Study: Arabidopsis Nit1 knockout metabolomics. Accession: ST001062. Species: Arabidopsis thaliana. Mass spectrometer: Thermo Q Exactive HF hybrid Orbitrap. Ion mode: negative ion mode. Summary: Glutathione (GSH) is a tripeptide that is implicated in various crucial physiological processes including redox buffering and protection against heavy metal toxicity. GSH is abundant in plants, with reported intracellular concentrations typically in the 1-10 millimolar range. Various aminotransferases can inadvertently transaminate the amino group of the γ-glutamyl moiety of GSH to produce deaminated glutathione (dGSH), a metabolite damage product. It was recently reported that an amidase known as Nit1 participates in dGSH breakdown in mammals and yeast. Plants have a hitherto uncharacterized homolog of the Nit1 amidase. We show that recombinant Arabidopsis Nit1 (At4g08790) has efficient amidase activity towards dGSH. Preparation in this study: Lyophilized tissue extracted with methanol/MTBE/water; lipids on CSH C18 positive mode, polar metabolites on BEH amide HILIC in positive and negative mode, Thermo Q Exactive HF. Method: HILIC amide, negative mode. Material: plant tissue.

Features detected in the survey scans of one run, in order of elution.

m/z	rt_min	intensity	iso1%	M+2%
148.9928	1.15	2.1e5	-	-
164.8991	1.16	2.4e6	-	-
241.0121	1.16	6.4e5	-	-
166.8962	1.16	3.8e5	-	-
88.9868	1.16	3.0e5	-	-
243.0092	1.16	2.3e5	-	-
200.0196	1.16	3.4e6	7	-
72.9918	1.16	3.0e6	-	-
103.0025	1.16	2.7e6	3	-
99.0076	1.16	1.6e6	4	-
259.0033	1.16	1.5e6	7	5
75.0075	1.16	1.4e6	-	-
145.0133	1.16	1.4e6	6	-
89.0232	1.16	5.8e5	-	-
363.9309	1.16	5.4e5	-	-
154.9977	1.16	5.3e5	-	-
205.0350	1.16	4.2e5	-	-
365.9275	1.16	4.1e5	-	-
175.0241	1.16	4.0e5	-	-
73.0282	1.16	3.9e5	-	-
251.0410	1.16	3.5e5	-	-
586.1578	1.17	5.4e5	-	-
540.1519	1.17	4.6e5	-	-
360.8622	1.17	2.1e5	-	-
197.8075	1.18	1.9e6	-	-
195.8104	1.18	1.5e6	3	-
199.8046	1.18	8.6e5	-	-
576.1289	1.18	6.9e5	36	33
177.9906	1.18	5.4e5	-	-
603.1483	1.18	4.0e5	-	-
540.2280	1.18	2.6e5	-	-
108.0192	1.19	1.3e6	-	-
419.0673	1.19	5.0e5	-	-
208.9693	1.19	3.4e5	-	-
132.8668	1.19	3.1e5	-	-
411.0574	1.20	1.5e6	17	4
255.8223	1.20	9.3e5	-	-
208.8498	1.20	8.4e5	-	-
162.8382	1.20	7.3e5	-	-
206.8520	1.20	6.3e5	-	-
68.0129	1.20	5.8e5	-	-
167.0342	1.20	1.3e6	-	-
397.0892	1.20	1.0e6	15	-
151.0392	1.20	5.9e5	-	-
334.0936	1.21	1.9e6	16	-
370.0702	1.21	1.6e6	17	28
115.9196	1.21	1.1e6	-	-
380.0991	1.21	6.7e5	-	-
274.0724	1.21	4.2e5	-	-
242.0826	1.21	3.2e5	-	-
241.0745	1.21	3.1e5	-	-
161.0447	1.21	2.2e5	-	-
299.8753	1.22	2.8e6	-	-
316.7393	1.22	1.9e6	-	-
327.9326	1.22	1.9e6	8	-
226.8301	1.22	1.7e6	-	-
380.7143	1.22	1.6e6	-	-
344.7135	1.22	1.3e6	-	-
318.7375	1.22	8.4e5	-	-
471.6183	1.22	8.2e5	-	-
381.9432	1.22	6.5e5	-	-
253.8096	1.22	5.9e5	-	-
439.6937	1.22	5.9e5	-	-
245.8042	1.22	5.5e5	-	-
379.6825	1.22	5.4e5	-	-
254.7747	1.22	3.5e5	-	-
349.7551	1.22	3.3e5	-	-
473.6154	1.22	2.9e5	-	-
255.8331	1.22	2.7e5	-	-
313.8389	1.22	2.3e5	-	-
101.9326	1.23	6.7e5	-	-
252.7778	1.23	5.9e5	-	-
163.8965	1.23	4.2e5	-	-
144.9225	1.23	1.9e6	-	-
115.9196	1.23	1.6e6	-	-
213.9635	1.23	7.7e5	-	-
119.9064	1.23	5.5e5	-	-
173.9255	1.23	5.1e5	-	-
347.7580	1.23	5.1e5	-	-
330.0622	1.23	4.8e5	-	-
287.7469	1.23	4.4e5	-	-
129.9353	1.23	4.0e5	-	-
289.7440	1.23	3.5e5	-	-
279.7968	1.23	3.2e5	-	-
99.9246	1.23	2.9e5	-	-
207.8364	1.23	2.9e5	-	-
205.8392	1.23	2.5e5	-	-
167.0376	1.24	2.9e6	-	-
293.0704	1.24	2.4e6	-	-
255.8223	1.24	1.9e6	-	-
257.8193	1.24	1.8e6	-	-
196.9756	1.24	1.8e6	-	-
160.8411	1.24	9.5e5	-	-
162.8382	1.24	8.3e5	-	-
187.0507	1.24	6.6e5	-	-
259.8162	1.24	5.6e5	-	-
171.0655	1.24	5.3e5	-	-
187.8604	1.24	5.3e5	-	-
224.8032	1.24	4.7e5	-	-
153.8677	1.24	4.6e5	-	-
